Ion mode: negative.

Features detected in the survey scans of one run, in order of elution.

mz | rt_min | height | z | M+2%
196.881 | 2.58 | 6.1e0 | - | -
703.917 | 2.59 | 3.8e1 | - | -
360.036 | 2.59 | 2.2e1 | - | -
765.058 | 2.59 | 1.7e1 | - | -
798.032 | 2.59 | 6.5e0 | - | -
448.003 | 2.60 | 2.5e1 | - | -
535.077 | 2.60 | 1.9e1 | - | -
250.848 | 2.60 | 1.0e1 | - | -
425.028 | 2.60 | 2.2e1 | - | -
152.894 | 2.61 | 2.6e1 | - | -
565.055 | 2.62 | 8.8e0 | - | -
114.055 | 2.63 | 1.0e1 | - | -
439.932 | 2.66 | 2.9e1 | - | -
383.091 | 2.66 | 2.4e1 | - | -
431.991 | 2.66 | 1.9e1 | - | -
653.122 | 2.66 | 5.0e1 | - | -
403.046 | 2.66 | 4.8e1 | - | -
465.947 | 2.66 | 4.6e1 | - | -
722.015 | 2.66 | 1.9e1 | - | -
737.988 | 2.66 | 1.8e1 | - | -
431.038 | 2.66 | 1.7e1 | - | -
761.050 | 2.66 | 1.6e1 | - | -
747.055 | 2.66 | 7.1e0 | - | -
480.061 | 2.67 | 4.2e1 | - | -
368.988 | 2.67 | 3.4e1 | - | -
109.029 | 2.67 | 3.2e1 | - | -
371.000 | 2.67 | 3.0e1 | - | -
611.126 | 2.67 | 3.0e1 | - | -
688.075 | 2.67 | 2.2e1 | - | -
643.122 | 2.67 | 1.6e1 | - | -
633.131 | 2.68 | 1.7e1 | - | -
116.926 | 2.68 | 1.5e1 | - | -
711.068 | 2.68 | 1.1e1 | - | -
316.507 | 2.68 | 1.1e1 | - | -
472.954 | 2.69 | 1.7e1 | - | -
357.081 | 2.69 | 9.1e0 | - | -
103.917 | 2.70 | 6.9e0 | - | -
183.015 | 2.71 | 1.4e1 | - | -
504.930 | 2.71 | 1.0e1 | - | -
611.139 | 2.73 | 2.8e1 | - | -
116.928 | 2.73 | 1.4e1 | - | -
121.032 | 2.75 | 1.1e1 | - | -
768.177 | 2.76 | 1.6e1 | - | -
279.955 | 2.77 | 3.6e1 | - | -
226.033 | 2.77 | 1.8e1 | - | -
102.948 | 2.77 | 1.8e1 | - | -
637.150 | 2.77 | 9.1e0 | - | -
118.990 | 2.78 | 5.1e0 | - | -
105.933 | 2.81 | 3.0e0 | - | -
162.895 | 2.82 | 8.1e0 | - | -
373.036 | 2.82 | 2.9e1 | - | -
375.055 | 2.83 | 3.3e1 | - | -
354.080 | 2.85 | 2.3e1 | - | -
132.868 | 2.85 | 8.1e0 | - | -
997.130 | 2.86 | 2.9e1 | - | -
534.008 | 2.86 | 2.7e1 | - | -
572.991 | 2.86 | 2.1e1 | - | -
530.990 | 2.88 | 3.6e1 | - | -
463.066 | 2.88 | 3.0e1 | - | -
1015.106 | 2.88 | 1.5e1 | - | -
152.895 | 2.88 | 2.9e1 | - | -
565.022 | 2.88 | 1.1e1 | - | -
374.039 | 2.89 | 2.1e1 | - | -
112.981 | 2.91 | 5.1e0 | - | -
430.089 | 2.92 | 8.1e0 | - | -
183.016 | 2.93 | 1.5e1 | - | -
675.072 | 2.94 | 1.2e1 | - | -
620.014 | 2.94 | 8.1e0 | - | -
134.982 | 2.94 | 5.1e0 | - | -
102.949 | 2.95 | 1.6e1 | - | -
427.126 | 2.96 | 1.1e1 | - | -
456.978 | 2.97 | 4.2e1 | - | -
306.088 | 2.98 | 1.2e1 | - | -
466.011 | 2.99 | 3.1e1 | - | -
612.124 | 2.99 | 7.1e0 | - | -
629.000 | 2.99 | 4.7e1 | - | -
418.027 | 2.99 | 2.5e1 | - | -
650.995 | 3.00 | 1.0e1 | - | -
253.915 | 3.00 | 8.7e0 | - | -
479.080 | 3.01 | 2.5e1 | - | -
116.926 | 3.01 | 2.0e1 | - | -
371.101 | 3.02 | 1.7e1 | - | -
373.050 | 3.03 | 1.7e1 | - | -
405.140 | 3.03 | 1.5e1 | - | -
429.139 | 3.04 | 2.9e1 | - | -
480.082 | 3.04 | 2.0e1 | - | -
223.070 | 3.04 | 7.1e0 | - | -
430.134 | 3.04 | 2.9e1 | - | -
645.094 | 3.05 | 9.1e0 | - | -
105.930 | 3.05 | 3.0e0 | - | -
116.930 | 3.07 | 1.4e1 | - | -
206.972 | 3.07 | 9.1e0 | - | -
134.989 | 3.07 | 9.1e0 | - | -
156.947 | 3.07 | 3.0e0 | - | -
250.067 | 3.09 | 5.1e0 | - | -
553.104 | 3.11 | 2.1e1 | - | -
496.077 | 3.12 | 1.0e1 | - | -
490.005 | 3.13 | 3.4e1 | - | -
886.134 | 3.13 | 2.9e1 | - | -
152.892 | 3.13 | 2.8e1 | - | -
761.141 | 3.13 | 2.7e1 | - | -
570.928 | 3.13 | 2.2e1 | 1 | -
290.987 | 3.13 | 2.2e1 | - | -
888.155 | 3.13 | 1.6e1 | - | -
514.955 | 3.13 | 1.3e1 | - | -
295.963 | 3.13 | 5.1e0 | - | -
568.928 | 3.14 | 1.1e1 | - | -
508.947 | 3.14 | 5.1e0 | - | -
462.015 | 3.15 | 3.2e1 | - | -
769.140 | 3.15 | 1.1e1 | - | -
101.024 | 3.16 | 2.2e1 | - | -
611.133 | 3.16 | 1.7e1 | - | -
525.955 | 3.17 | 5.1e0 | - | -
654.143 | 3.18 | 2.8e1 | - | -
162.984 | 3.19 | 6.7e0 | - | -
178.981 | 3.20 | 8.1e0 | - | -
113.022 | 3.20 | 5.1e0 | - | -
232.060 | 3.20 | 1.6e1 | - | -
153.020 | 3.21 | 1.1e1 | - | -
117.052 | 3.21 | 9.1e0 | - | -
152.891 | 3.21 | 4.1e0 | - | -
508.086 | 3.22 | 1.2e1 | - | -
259.012 | 3.22 | 3.0e0 | - | -
646.108 | 3.23 | 1.9e1 | - | -
710.073 | 3.23 | 8.6e0 | - | -
429.132 | 3.25 | 2.1e1 | - | -
163.040 | 3.25 | 1.5e1 | - | -
412.119 | 3.26 | 3.8e1 | - | -
646.095 | 3.26 | 1.2e1 | - | -
146.934 | 3.26 | 7.1e0 | - | -
102.948 | 3.27 | 1.6e1 | - | -
490.074 | 3.27 | 1.1e1 | - | -
112.985 | 3.27 | 6.1e0 | - | -
430.136 | 3.28 | 4.9e1 | - | -
136.039 | 3.29 | 4.3e1 | - | -
487.023 | 3.29 | 2.8e1 | - | -
467.982 | 3.29 | 1.1e1 | - | -
713.226 | 3.30 | 3.0e1 | - | -
183.016 | 3.30 | 1.5e1 | - | -
103.918 | 3.30 | 9.1e0 | - | -
812.179 | 3.31 | 8.1e0 | - | -
229.021 | 3.31 | 7.1e0 | - | -
136.036 | 3.32 | 5.1e1 | - | -
483.045 | 3.32 | 4.7e1 | - | -
655.148 | 3.32 | 1.3e1 | - | -
785.133 | 3.32 | 1.0e1 | - | -
179.055 | 3.33 | 7.1e0 | - | -
232.062 | 3.34 | 2.4e1 | - | -
102.945 | 3.34 | 1.4e1 | - | -
519.040 | 3.34 | 1.2e1 | - | -
484.044 | 3.35 | 3.0e1 | - | -
134.986 | 3.35 | 8.1e0 | - | -
269.078 | 3.35 | 4.1e0 | - | -
209.048 | 3.36 | 1.2e1 | - | -
534.060 | 3.37 | 4.5e1 | - | -
373.038 | 3.37 | 1.4e1 | - | -
1138.092 | 3.38 | 4.4e1 | 1 | -
590.055 | 3.38 | 3.7e1 | - | -
494.610 | 3.38 | 2.3e1 | - | -
1044.130 | 3.38 | 2.0e1 | - | -
234.076 | 3.39 | 3.2e1 | - | -
524.072 | 3.39 | 1.3e1 | - | -
863.197 | 3.40 | 3.8e1 | - | -
1091.045 | 3.41 | 5.2e1 | - | -
446.539 | 3.41 | 4.8e1 | - | -
241.001 | 3.41 | 4.7e1 | - | -
1092.027 | 3.41 | 3.9e1 | 1 | -
465.055 | 3.41 | 3.8e1 | - | -
966.102 | 3.41 | 3.2e1 | - | -
448.566 | 3.41 | 2.2e1 | - | -
998.074 | 3.41 | 2.0e1 | - | -
371.097 | 3.41 | 1.0e1 | - | -
545.014 | 3.42 | 4.8e1 | - | -
345.912 | 3.42 | 3.1e1 | - | -
194.930 | 3.42 | 3.0e1 | - | -
597.923 | 3.42 | 3.1e1 | - | -
886.083 | 3.43 | 2.4e1 | - | -
152.889 | 3.43 | 2.1e1 | - | -
453.051 | 3.44 | 3.2e1 | - | -
152.895 | 3.44 | 1.6e1 | - | -
499.974 | 3.45 | 2.1e1 | - | -
250.069 | 3.46 | 3.8e1 | - | -
784.145 | 3.46 | 3.6e1 | - | -
483.040 | 3.46 | 3.5e1 | - | -
103.920 | 3.46 | 1.0e1 | - | -
190.048 | 3.47 | 4.9e1 | - | -
646.090 | 3.47 | 8.8e0 | - | -
146.939 | 3.48 | 7.9e0 | - | -
136.037 | 3.48 | 3.6e1 | - | -
483.045 | 3.48 | 2.6e1 | - | -
611.134 | 3.48 | 1.2e1 | - | -
295.087 | 3.48 | 7.1e0 | - | -
766.129 | 3.49 | 9.1e0 | - | -
116.927 | 3.50 | 2.6e1 | - | -
991.344 | 3.50 | 1.1e1 | - | -
118.994 | 3.50 | 9.1e0 | - | -
503.136 | 3.50 | 7.1e0 | - | -
268.090 | 3.51 | 1.7e1 | - | -
102.952 | 3.53 | 1.5e1 | - | -
486.991 | 3.54 | 1.2e1 | - | -
448.042 | 3.56 | 3.3e1 | - | -
135.044 | 3.57 | 1.8e1 | - | -
455.092 | 3.58 | 5.0e1 | - | -
817.227 | 3.58 | 2.8e1 | - | -
609.175 | 3.58 | 2.6e1 | - | -
611.150 | 3.58 | 1.9e1 | - | -
591.013 | 3.58 | 1.3e1 | - | -
551.181 | 3.59 | 1.9e1 | - | -
117.928 | 3.59 | 5.1e0 | - | -
784.128 | 3.61 | 2.8e1 | - | -
444.106 | 3.61 | 2.7e1 | - | -
497.118 | 3.62 | 3.4e1 | - | -
175.063 | 3.62 | 1.1e1 | - | -
151.037 | 3.62 | 1.0e1 | - | -
118.995 | 3.64 | 8.1e0 | - | -
709.258 | 3.64 | 1.1e1 | - | -
229.019 | 3.65 | 4.1e0 | - | -
183.012 | 3.66 | 1.6e1 | - | -
481.070 | 3.66 | 1.4e1 | - | -
134.986 | 3.66 | 9.1e0 | - | -
609.171 | 3.67 | 1.3e1 | - | -
102.947 | 3.68 | 2.0e1 | - | -
173.870 | 3.69 | 9.6e0 | - | -
522.201 | 3.70 | 3.5e1 | - | -
190.052 | 3.70 | 1.3e1 | - | -
784.144 | 3.71 | 2.0e1 | - | -
446.117 | 3.71 | 1.2e1 | - | -
162.985 | 3.71 | 1.1e1 | - | -
857.139 | 3.75 | 5.0e1 | 1 | -
841.129 | 3.75 | 4.9e1 | - | -
593.136 | 3.75 | 4.2e1 | - | -
591.258 | 3.75 | 2.3e1 | - | -
829.129 | 3.75 | 1.6e1 | - | -
855.158 | 3.75 | 1.1e1 | - | -
675.064 | 3.75 | 5.1e0 | - | -
869.155 | 3.75 | 3.0e1 | - | -
102.946 | 3.75 | 1.3e1 | - | -
115.918 | 3.75 | 8.8e0 | - | -
101.025 | 3.76 | 1.3e1 | - | -
823.156 | 3.77 | 1.5e1 | - | -
507.172 | 3.77 | 4.1e0 | - | -
402.065 | 3.79 | 1.6e1 | - | -
103.921 | 3.79 | 1.3e1 | - | -
386.057 | 3.80 | 3.6e1 | - | -
183.011 | 3.80 | 1.7e1 | - | -
466.068 | 3.81 | 4.5e1 | - | -
152.895 | 3.81 | 2.1e1 | - | -
583.196 | 3.81 | 2.8e1 | - | -
439.037 | 3.83 | 2.8e1 | - | -
486.029 | 3.83 | 2.1e1 | - | -
277.069 | 3.84 | 3.2e1 | - | -
821.168 | 3.84 | 3.1e1 | - | -
823.124 | 3.84 | 3.0e1 | - | -
600.068 | 3.84 | 2.9e1 | - | -
433.092 | 3.84 | 2.7e1 | - | -
971.081 | 3.84 | 1.7e1 | - | -
117.926 | 3.84 | 1.0e1 | - | -
116.927 | 3.85 | 4.4e1 | - | -
225.064 | 3.85 | 4.1e1 | - | -
237.079 | 3.85 | 3.9e1 | - | -
484.038 | 3.85 | 3.9e1 | - | -
937.288 | 3.85 | 3.0e1 | - | -
856.169 | 3.85 | 3.0e1 | - | -
165.052 | 3.85 | 2.9e1 | - | -
990.210 | 3.85 | 2.3e1 | - | -
605.133 | 3.85 | 1.5e1 | - | -
843.236 | 3.85 | 1.4e1 | - | -
207.048 | 3.86 | 5.1e1 | - | -
526.036 | 3.86 | 4.9e1 | - | -
511.976 | 3.86 | 2.6e1 | - | -
193.048 | 3.86 | 2.1e1 | - | -
893.129 | 3.86 | 2.0e1 | - | -
784.142 | 3.86 | 2.0e1 | - | -
372.040 | 3.87 | 3.7e1 | 1 | -
414.019 | 3.88 | 3.2e1 | - | -
487.110 | 3.90 | 1.8e1 | - | -
486.116 | 3.91 | 2.1e1 | - | -
579.970 | 3.92 | 1.1e1 | - | -
944.148 | 3.92 | 4.6e1 | - | -
627.938 | 3.92 | 4.1e1 | - | -
1012.059 | 3.92 | 2.8e1 | - | -
855.128 | 3.92 | 2.1e1 | - | -
723.175 | 3.92 | 1.5e1 | - | -
375.147 | 3.92 | 7.8e0 | - | -
712.104 | 3.93 | 4.3e1 | - | -
577.972 | 3.93 | 3.8e1 | - | -
958.129 | 3.93 | 3.7e1 | - | -
290.983 | 3.93 | 3.5e1 | - | -
507.034 | 3.93 | 3.5e1 | - | -
954.105 | 3.93 | 3.2e1 | - | -
571.985 | 3.93 | 2.9e1 | - | -
885.150 | 3.93 | 1.7e1 | - | -
889.130 | 3.93 | 1.3e1 | - | -
429.140 | 3.93 | 1.1e1 | - | -
571.969 | 3.94 | 3.4e1 | - | -
791.063 | 3.94 | 2.9e1 | - | -
988.124 | 3.94 | 2.6e1 | - | -
565.030 | 3.94 | 1.9e1 | - | -
880.169 | 3.94 | 1.8e1 | - | -
905.162 | 3.94 | 1.2e1 | - | -
427.105 | 3.95 | 1.9e1 | - | -
195.068 | 3.96 | 2.9e1 | - | -
535.992 | 3.97 | 3.3e1 | - | -
341.105 | 3.97 | 3.1e1 | - | -
537.001 | 3.97 | 4.5e1 | - | -
581.169 | 3.97 | 1.6e1 | - | -
611.147 | 3.98 | 2.5e1 | - | -
486.040 | 3.99 | 3.3e1 | - | -
661.210 | 3.99 | 2.5e1 | - | -
796.200 | 3.99 | 2.3e1 | - | -
608.163 | 3.99 | 2.1e1 | - | -
839.151 | 3.99 | 1.7e1 | - | -
683.244 | 4.00 | 4.1e1 | - | -
822.132 | 4.00 | 2.9e1 | - | -
797.326 | 4.02 | 4.0e1 | - | -
735.158 | 4.02 | 3.6e1 | - | -
101.022 | 4.02 | 1.1e1 | - | -
161.045 | 4.03 | 3.6e1 | - | -
829.305 | 4.03 | 3.5e1 | - | -
435.208 | 4.03 | 1.9e1 | - | -
307.084 | 4.03 | 4.3e1 | - | -
959.308 | 4.03 | 1.1e1 | - | -
195.065 | 4.04 | 4.9e1 | - | -
973.327 | 4.04 | 2.9e1 | 1 | -
651.087 | 4.04 | 1.6e1 | - | -
1089.319 | 4.04 | 5.1e0 | - | -
137.005 | 4.06 | 3.7e1 | - | -
771.216 | 4.06 | 6.1e0 | - | -
461.136 | 4.07 | 2.2e1 | - | -
505.133 | 4.07 | 4.1e0 | - | -
784.149 | 4.08 | 1.5e1 | - | -
507.143 | 4.08 | 1.2e1 | - | -
162.980 | 4.08 | 8.0e0 | - | -
118.996 | 4.08 | 5.1e0 | - | -
102.949 | 4.10 | 1.8e1 | - | -
206.975 | 4.10 | 1.4e1 | - | -
450.031 | 4.10 | 9.9e0 | - | -
609.170 | 4.11 | 1.3e1 | - | -
115.924 | 4.11 | 8.1e0 | - | -
747.238 | 4.12 | 2.3e1 | - | -
757.218 | 4.12 | 1.3e1 | - | -
231.078 | 4.13 | 5.1e0 | - | -
173.871 | 4.13 | 5.1e0 | - | -
481.059 | 4.14 | 2.1e1 | - | -
731.151 | 4.14 | 6.1e0 | - | -
247.054 | 4.14 | 4.1e0 | - | -
162.983 | 4.15 | 1.3e1 | - | -
675.610 | 4.15 | 7.1e0 | - | -
825.234 | 4.16 | 3.5e1 | - | -
183.011 | 4.16 | 1.9e1 | - | -
721.206 | 4.16 | 4.2e0 | - | -
352.095 | 4.17 | 3.9e1 | - | -
1359.325 | 4.17 | 2.5e1 | - | -
657.158 | 4.18 | 3.7e1 | - | -
567.127 | 4.18 | 2.6e1 | - | -
483.049 | 4.18 | 5.1e0 | - | -
477.056 | 4.19 | 3.2e1 | - | -
659.114 | 4.20 | 4.5e1 | - | -
769.207 | 4.20 | 4.3e1 | - | -
116.930 | 4.20 | 3.3e1 | - | -
785.227 | 4.20 | 6.3e0 | - | -
431.191 | 4.21 | 8.1e0 | - | -
206.973 | 4.23 | 1.8e1 | - | -
777.250 | 4.25 | 1.4e1 | - | -
146.932 | 4.25 | 1.0e1 | - | -
446.039 | 4.25 | 3.0e0 | - | -
385.107 | 4.26 | 2.3e1 | - | -
183.013 | 4.26 | 1.4e1 | - | -
103.920 | 4.26 | 9.1e0 | - | -
814.144 | 4.28 | 7.1e0 | - | -
690.063 | 4.28 | 5.7e0 | - | -
915.267 | 4.29 | 3.6e1 | 1 | -
609.170 | 4.29 | 1.1e1 | - | -
681.213 | 4.29 | 1.0e1 | - | -
101.023 | 4.30 | 4.4e1 | - | -
161.044 | 4.30 | 4.4e1 | - | -
113.026 | 4.30 | 1.8e1 | - | -
115.921 | 4.30 | 8.1e0 | - | -
100.931 | 4.30 | 6.4e0 | - | -
872.294 | 4.31 | 1.8e1 | - | -
798.276 | 4.31 | 8.1e0 | - | -
581.177 | 4.32 | 4.2e1 | - | -
1033.334 | 4.32 | 1.3e1 | - | -
352.059 | 4.32 | 1.1e1 | - | -
112.984 | 4.35 | 6.1e0 | - | -
739.195 | 4.36 | 4.9e1 | - | -
777.265 | 4.36 | 2.4e1 | - | -
352.062 | 4.36 | 7.1e0 | - | -
943.342 | 4.37 | 4.3e1 | - | -
944.332 | 4.37 | 2.4e1 | - | -
973.331 | 4.37 | 8.1e0 | - | -
797.278 | 4.38 | 2.1e1 | - | -
118.994 | 4.38 | 1.1e1 | - | -
431.187 | 4.39 | 3.8e1 | - | -
476.176 | 4.40 | 2.3e1 | - | -
179.056 | 4.40 | 2.1e1 | - | -
183.012 | 4.40 | 1.7e1 | - | -
841.249 | 4.40 | 5.1e0 | - | -
137.008 | 4.41 | 4.8e1 | - | -
371.097 | 4.41 | 2.7e1 | - | -
